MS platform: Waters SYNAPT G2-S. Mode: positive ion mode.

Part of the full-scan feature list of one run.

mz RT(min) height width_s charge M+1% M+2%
780.7050 15.77 2.0e3 20 1 46 -
504.1068 15.77 1.8e3 184 - - -
803.6489 15.83 8.4e3 29 1 49 21
794.7197 15.83 4.1e3 24 1 53 -
820.7347 15.83 4.1e3 24 1 60 -
549.4855 15.83 4.0e3 29 1 36 -
834.7513 15.83 3.7e3 24 1 53 -
782.7183 15.83 3.7e3 25 1 56 -
846.7529 15.83 2.7e3 20 1 54 -
768.7040 15.83 2.5e3 24 1 49 -
283.0479 15.83 2.3e3 78 1 22 -
806.7169 15.83 2.3e3 33 1 38 -
509.4544 15.83 1.7e3 50 1 37 -
326.9639 15.83 1.6e3 32 1 35 -
535.4705 15.83 1.6e3 41 1 46 -
847.7509 15.83 1.5e3 32 - - -
355.0691 15.91 1.7e4 135 1 31 24
843.6794 15.91 1.6e4 29 1 51 -
817.6636 15.91 1.3e4 24 1 46 19
829.6647 15.91 9.8e3 33 1 56 -
808.7389 15.91 4.6e3 12 1 54 -
523.4700 15.91 4.5e3 33 1 38 -
575.5010 15.91 2.6e3 29 1 52 -
221.0843 15.91 2.2e3 221 - - -
601.5168 15.91 1.7e3 33 1 50 -
223.0637 15.91 1.6e3 74 - - -
371.1009 15.91 1.5e3 52 - - -
268.9781 15.91 1.3e3 93 - - -
831.6805 15.97 1.3e4 29 1 48 25
822.7510 15.97 8.5e3 24 1 50 -
796.7359 15.97 7.1e3 24 1 45 17
810.7500 15.97 6.8e3 25 1 60 21
848.7664 15.97 6.7e3 29 1 64 -
836.7660 15.97 5.6e3 29 1 52 -
282.0510 15.97 3.7e3 115 - - -
503.1057 15.97 3.6e3 197 - - -
563.5022 15.97 2.2e3 29 1 48 -
326.9659 15.97 1.7e3 91 1 32 -
801.6889 15.97 1.5e3 20 1 49 -
809.7345 15.97 1.4e3 29 - - -
